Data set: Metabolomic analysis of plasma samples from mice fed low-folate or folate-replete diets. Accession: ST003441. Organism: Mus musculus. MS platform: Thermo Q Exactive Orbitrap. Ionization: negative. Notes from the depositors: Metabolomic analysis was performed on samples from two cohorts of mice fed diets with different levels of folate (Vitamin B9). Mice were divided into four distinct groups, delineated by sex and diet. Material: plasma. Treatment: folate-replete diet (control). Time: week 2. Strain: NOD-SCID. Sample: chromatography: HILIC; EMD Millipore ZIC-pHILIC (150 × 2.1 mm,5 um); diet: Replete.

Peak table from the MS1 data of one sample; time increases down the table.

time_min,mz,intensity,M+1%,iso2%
12.34,138.860,3.9e4,-,-
12.36,176.917,4.4e5,-,-
12.36,314.865,3.9e5,15,27
12.36,97.960,3.4e5,-,-
12.36,85.030,3.3e5,-,-
12.36,218.906,3.2e5,-,-
12.36,254.895,3.1e5,-,-
12.36,314.877,2.2e5,-,-
12.36,308.049,2.0e5,-,-
12.36,292.895,1.1e5,-,-
12.36,217.909,4.7e4,-,-
12.36,414.821,4.3e4,-,-
12.36,198.928,3.9e4,-,-
12.36,259.840,3.6e4,-,-
12.38,330.843,3.0e5,-,-
12.38,406.016,1.6e5,-,-
12.38,276.877,1.2e5,-,-
12.38,136.940,7.3e4,-,-
12.38,218.914,7.1e4,-,-
12.38,358.869,6.0e4,-,-
12.38,894.592,5.6e4,-,-
12.38,194.855,4.8e4,-,-
12.38,237.884,4.5e4,-,-
12.38,196.886,4.1e4,-,-
12.40,138.971,3.6e5,-,-
12.40,434.827,7.5e4,-,-
12.40,412.843,4.8e4,-,-
12.40,525.965,4.1e4,-,-
12.42,80.965,3.3e5,-,-
12.42,434.814,1.9e5,24,33
12.42,107.934,1.5e5,-,-
12.42,296.973,1.5e5,-,-
12.42,338.855,1.2e5,-,-
12.42,134.916,8.0e4,-,-
12.42,427.998,6.5e4,-,-
12.42,353.900,5.2e4,-,-
12.42,221.183,4.9e4,-,-
12.42,144.111,4.8e4,-,-
12.42,330.852,4.6e4,-,-
12.42,92.022,4.5e4,-,-
12.44,391.033,4.2e5,13,-
12.44,288.988,4.1e5,-,-
12.44,312.933,9.7e4,-,-
12.44,152.918,7.7e4,-,-
12.44,408.924,6.6e4,-,-
12.44,249.150,6.3e4,-,-
12.44,96.971,3.7e4,-,-
12.46,390.037,1.3e5,-,-
12.46,238.892,1.0e5,-,-
12.46,871.596,6.4e4,82,-
12.46,216.020,5.2e4,-,-
12.48,126.989,1.5e5,-,-
12.48,101.061,1.1e5,-,-
12.48,158.935,1.0e5,-,-
12.48,194.028,8.4e4,-,-
12.48,432.938,8.0e4,-,-
12.48,430.919,6.9e4,-,-
12.48,206.946,5.5e4,-,-
12.48,430.906,5.1e4,-,-
12.48,129.022,3.9e4,-,-
12.48,99.009,3.7e4,-,-
12.50,212.990,4.1e5,10,20
12.50,310.970,3.8e5,8,-
12.50,450.949,3.7e5,26,-
12.50,147.030,3.5e5,8,-
12.50,217.017,1.5e5,-,-
12.50,332.951,1.2e5,-,-
12.50,449.952,8.7e4,-,-
12.50,310.957,8.2e4,-,-
12.50,216.919,7.1e4,-,-
12.50,169.000,6.8e4,-,-
12.50,250.987,6.2e4,-,-
12.50,279.953,6.1e4,-,-
12.50,228.976,4.2e4,-,-
12.50,288.919,4.1e4,-,-
12.52,231.000,2.6e5,16,19
12.52,252.982,1.1e5,-,-
12.52,405.017,7.0e4,-,-
12.52,246.978,6.8e4,-,-
12.52,332.939,5.1e4,-,-
12.52,130.999,5.0e4,-,-
12.54,213.002,2.3e5,-,-
12.54,191.032,2.2e5,-,-
12.54,405.030,1.6e5,-,-
12.54,78.959,1.0e5,-,-
12.54,167.108,4.8e4,-,-
12.54,153.092,3.9e4,-,-
12.54,268.960,3.9e4,-,-
12.54,273.014,3.5e4,-,-
12.56,191.009,2.2e5,-,-
12.56,189.125,2.1e5,-,-
12.56,234.984,1.5e5,-,-
12.56,848.605,9.6e4,-,-
12.56,191.006,9.3e4,-,-
12.56,183.103,4.0e4,-,-
12.56,142.051,4.0e4,-,-
12.56,169.012,3.6e4,-,-
12.58,846.594,3.2e5,-,-
12.58,310.979,7.5e4,-,-
12.58,332.961,6.5e4,-,-
12.58,191.004,5.2e4,-,-
12.58,191.039,3.8e4,-,-
12.58,394.954,3.6e4,-,-
12.60,96.970,4.5e5,-,-
12.60,157.015,2.2e5,-,-
12.60,105.936,2.1e5,-,-
12.60,205.036,1.5e5,-,-
12.60,211.107,4.6e4,-,-
12.62,251.042,4.6e4,-,-
12.62,181.087,3.8e4,-,-
12.62,260.911,3.5e4,-,-
12.64,285.155,9.2e4,-,-
12.64,295.997,5.8e4,-,-
12.64,895.595,4.1e4,-,-
12.64,238.901,4.0e4,-,-
12.66,251.032,4.2e4,-,-
12.66,171.075,3.8e4,-,-
12.66,845.580,3.5e4,-,-
12.68,134.865,1.1e5,-,-
12.68,216.982,6.8e4,-,-
12.68,166.994,4.3e4,-,-
12.68,224.907,3.8e4,-,-
12.69,239.017,4.9e4,-,-
12.69,236.912,4.7e4,-,-
12.69,873.676,4.6e4,-,-
12.69,849.610,4.5e4,-,-
12.71,191.090,8.4e4,-,-
12.71,259.921,4.3e4,-,-
12.71,277.145,3.7e4,-,-
12.73,78.959,1.0e5,-,-
12.73,305.049,9.9e4,-,-
12.73,264.952,5.4e4,-,-
12.75,156.944,6.1e4,-,-
12.75,337.899,3.8e4,-,-
12.75,132.086,3.6e4,-,-
12.77,174.947,1.6e5,-,-
12.77,190.952,5.1e4,-,-
12.77,140.072,4.3e4,-,-
12.79,335.903,4.3e4,-,-
12.79,118.952,3.6e4,-,-
12.81,198.955,1.7e5,-,-
12.81,165.092,8.2e4,-,-
12.83,258.921,2.1e5,-,-
12.83,139.007,1.2e5,-,-
12.83,210.932,4.1e4,-,-
12.85,117.020,1.2e5,-,-
12.85,154.999,1.0e5,-,-
12.85,122.968,9.5e4,-,-
12.87,133.015,7.3e4,-,-
12.87,306.077,4.7e4,-,-
12.89,336.899,1.4e5,-,-
12.89,158.944,4.4e4,-,-
12.91,96.978,1.4e5,-,-
12.93,286.912,3.5e4,-,-
12.95,170.997,1.5e5,-,-
12.95,139.007,1.4e5,-,-
12.95,208.935,8.8e4,-,-
12.95,159.114,7.5e4,-,-
12.95,194.906,6.5e4,-,-
12.95,308.058,5.2e4,-,-
12.95,238.128,5.0e4,-,-
12.97,292.892,1.8e5,-,-
12.97,234.914,6.8e4,-,-
12.97,197.958,4.8e4,-,-
12.97,252.925,4.8e4,-,-
12.97,221.155,4.4e4,-,-
12.97,293.892,3.8e4,-,-
13.01,173.958,2.3e5,-,-
13.01,174.955,1.4e5,-,-
13.01,156.944,9.8e4,-,-
13.03,188.940,7.6e4,-,-
13.03,116.929,4.7e4,-,-
13.05,310.903,1.0e5,22,-
13.05,224.916,4.9e4,-,-
13.05,888.572,3.5e4,38,-
13.07,232.925,4.6e5,-,-
13.07,155.947,1.1e5,-,-
13.07,194.940,1.0e5,-,-
13.07,154.063,7.6e4,-,-
13.07,233.925,6.9e4,-,-
13.07,294.180,6.7e4,-,-
13.07,206.047,6.4e4,-,-
13.07,234.922,4.9e4,-,-
13.07,370.870,4.3e4,-,-
13.07,396.866,3.6e4,-,-
13.09,406.903,8.3e4,-,-
13.09,280.903,6.4e4,-,-
13.09,358.881,6.2e4,-,-
13.09,206.950,5.1e4,-,-
13.11,244.906,4.1e4,-,-
13.13,237.125,3.5e5,-,-
13.13,257.925,5.3e4,-,-
13.15,320.896,5.6e4,-,-
13.15,180.959,5.4e4,-,-
13.15,156.955,5.2e4,-,-
13.15,140.966,3.5e4,-,-
13.17,314.888,4.1e4,-,-
13.19,222.916,6.4e4,-,-
13.21,298.914,9.4e4,21,-
13.21,134.973,7.6e4,-,-
13.26,162.961,1.4e5,-,-
13.26,228.932,9.1e4,-,-
13.26,204.914,6.6e4,-,-
13.28,328.926,7.2e4,-,-
13.40,240.871,3.7e4,-,-
13.42,386.034,1.7e5,13,10
13.44,389.038,9.4e4,-,-
13.46,269.073,5.0e4,-,-
13.48,319.064,1.6e5,-,-
13.48,251.063,5.1e4,-,-
13.50,313.186,3.9e5,12,-
13.50,291.056,9.7e4,-,-
13.50,433.146,4.2e4,-,-
13.54,265.058,1.8e5,-,-
13.54,331.185,6.9e4,-,-
13.56,185.091,3.2e5,7,-
13.56,146.102,3.0e5,-,-
13.56,353.179,9.3e4,15,-
13.56,181.060,7.1e4,-,-
13.56,229.081,5.1e4,-,-
13.56,243.082,4.1e4,-,-
13.58,153.113,2.3e5,-,-
13.58,219.067,7.9e4,-,-
13.58,419.151,5.3e4,-,-
13.58,347.162,3.5e4,-,-
13.60,141.067,3.5e4,-,-
13.66,96.009,6.2e4,-,-
13.68,203.089,9.7e4,-,-
13.70,143.108,3.1e5,-,-
13.70,334.143,4.6e4,-,-
13.72,111.009,7.1e4,-,-
13.74,287.040,4.3e4,-,-
13.74,321.201,4.2e4,-,-
13.76,285.039,4.4e4,-,-
13.84,125.900,4.0e4,-,-
13.86,204.914,5.0e4,-,-
13.86,188.940,4.9e4,-,-
13.86,357.028,3.5e4,-,-
13.90,228.932,5.0e4,-,-
13.94,329.013,3.7e4,-,-
13.94,314.887,3.7e4,-,-
13.98,341.193,1.9e5,-,-
14.00,80.965,2.7e5,-,-
14.00,95.980,1.7e5,-,-
14.00,362.149,5.3e4,-,-
14.00,381.204,4.2e4,-,-
14.02,315.046,4.4e4,-,-
14.04,125.900,5.4e4,-,-
14.04,173.046,3.4e4,-,-
14.06,253.077,4.8e4,-,-
14.10,76.970,3.8e5,-,-
14.10,293.064,1.2e5,-,-
14.10,301.051,9.5e4,14,-
14.10,413.163,4.8e4,-,-
14.10,271.082,4.0e4,-,-
14.10,295.034,3.8e4,-,-
14.10,355.056,3.8e4,-,-
14.12,178.060,4.5e5,7,-
14.12,156.078,2.8e5,7,-
14.12,521.328,2.1e5,21,-
14.12,347.217,1.8e5,11,-
14.12,391.181,1.4e5,15,-
14.12,384.193,1.3e5,15,-
14.12,174.102,1.3e5,8,-
14.12,531.337,1.0e5,14,-
14.12,565.294,8.3e4,28,-
14.12,211.061,8.3e4,-,-
14.12,229.062,7.9e4,-,-
14.12,357.225,6.0e4,-,-
14.12,401.189,5.6e4,-,-
14.12,385.174,5.0e4,-,-
14.12,575.302,4.3e4,-,-
14.14,138.094,3.6e5,-,-
14.14,379.207,2.7e5,9,-
14.14,695.444,4.0e4,37,-
14.18,213.085,5.6e4,-,-
14.18,173.111,4.2e4,-,-
14.20,235.079,2.2e5,-,-
14.20,205.095,1.5e5,-,-
14.20,182.110,7.4e4,-,-
14.20,279.069,5.4e4,-,-
14.22,187.071,6.1e4,-,-
14.22,455.015,3.5e4,-,-
14.24,245.088,4.0e4,-,-
14.30,125.900,3.8e4,-,-
14.32,317.025,3.8e4,-,-
14.51,125.900,3.5e4,-,-
14.53,143.108,2.9e5,-,-
14.53,187.121,7.2e4,-,-
14.59,125.900,4.8e4,-,-
14.69,78.959,3.9e4,-,-
14.77,143.108,2.7e5,-,-
14.77,196.929,3.6e4,-,-
14.79,125.900,5.1e4,-,-
14.85,94.993,9.0e4,-,-
14.87,78.959,4.4e4,-,-
14.95,116.929,2.7e5,-,-
14.95,139.007,8.0e4,-,-
14.97,78.959,4.6e4,-,-
15.00,236.106,5.8e4,-,-
15.02,143.108,2.8e5,-,-
15.02,125.900,5.2e4,-,-
15.04,116.929,3.3e5,-,-
15.14,280.904,7.6e4,-,-
15.16,358.882,8.2e4,-,-
15.20,116.929,2.9e5,-,-
15.22,143.108,2.6e5,-,-
15.26,134.961,3.8e4,-,-
15.28,174.912,3.6e4,-,-
15.30,114.933,1.1e5,-,-
15.30,134.920,6.0e4,-,-
15.34,78.959,3.8e4,-,-
15.38,298.914,1.1e5,-,-
15.42,143.108,2.5e5,-,-
15.48,123.902,2.0e5,-,-
15.54,234.933,3.9e4,-,-
15.60,78.959,3.7e4,-,-
15.73,90.972,1.4e5,-,-
15.73,78.959,4.7e4,-,-
15.77,123.902,2.7e5,-,-
15.77,336.899,1.6e5,-,-
15.77,158.926,8.0e4,-,-
15.77,408.901,4.2e4,-,-
15.79,260.874,2.4e5,-,-
15.79,282.856,9.8e4,-,-
15.79,335.903,4.1e4,-,-
15.81,254.982,1.0e5,-,-
15.81,118.942,3.7e4,-,-
15.85,406.904,2.0e5,23,-
15.85,340.841,3.7e4,-,-
15.85,337.899,3.7e4,-,-
15.85,396.867,3.6e4,-,-
15.87,318.859,1.4e5,-,-
15.87,484.881,4.6e4,-,-
15.89,78.959,4.7e4,-,-
15.91,276.932,9.4e4,-,-
15.91,114.936,6.9e4,-,-
15.97,194.906,3.9e5,-,-
15.97,125.900,9.3e4,-,-
15.97,370.870,5.0e4,-,-
15.99,143.108,2.8e5,-,-
15.99,194.940,1.1e5,-,-
16.03,155.947,1.4e5,-,-
16.03,114.936,6.8e4,-,-
16.05,123.902,2.7e5,-,-
16.05,195.906,6.6e4,-,-
16.07,310.903,1.5e5,-,-
16.07,398.874,3.5e4,-,-
16.09,286.913,3.9e4,-,-
16.11,208.935,7.3e4,-,-
16.17,380.864,3.9e4,-,-
16.25,123.902,2.8e5,-,-
16.27,96.978,1.2e5,-,-
16.29,194.869,6.1e4,-,-
16.31,170.997,1.8e5,-,-
16.33,174.955,2.1e5,-,-
16.33,139.007,1.9e5,-,-
16.33,125.900,1.1e5,-,-
16.33,272.884,7.9e4,-,-
16.33,196.867,6.5e4,-,-
16.33,293.892,5.2e4,-,-
16.39,114.936,7.1e4,-,-
16.39,156.955,6.8e4,-,-
16.41,74.994,4.1e4,-,-
16.44,292.892,2.3e5,-,-
16.44,140.966,4.4e4,-,-
16.54,156.944,1.6e5,-,-
16.58,174.963,5.2e4,-,-
16.60,206.047,8.4e4,-,-
16.64,172.971,6.5e4,-,-
16.68,143.108,2.7e5,-,-
16.68,128.997,1.5e5,-,-
16.70,265.149,3.5e4,-,-
16.72,250.948,1.1e5,-,-
16.72,234.922,8.1e4,-,-
16.78,328.926,1.6e5,-,-
16.88,123.902,2.8e5,-,-
16.90,214.833,4.1e4,-,-
16.92,222.916,1.2e5,-,-
16.96,143.108,2.4e5,-,-
16.96,314.887,1.0e5,-,-
16.98,173.958,3.1e5,-,-
16.98,123.902,2.7e5,-,-
16.98,414.846,5.0e4,-,-
17.00,392.865,5.5e4,-,-
17.02,205.833,3.6e4,-,-
17.06,128.997,1.4e5,-,-
17.06,233.925,1.3e5,-,-
17.10,94.993,1.4e5,-,-
17.18,114.936,6.7e4,-,-
17.22,220.937,6.8e4,-,-
17.27,123.902,2.5e5,-,-
17.29,320.897,7.7e4,-,-
17.31,254.920,7.3e4,-,-
17.37,143.108,2.6e5,-,-
17.37,178.935,3.9e4,-,-
17.37,212.835,3.6e4,-,-
17.39,336.869,4.3e4,-,-
17.41,123.902,2.5e5,-,-
17.43,354.880,5.3e4,-,-
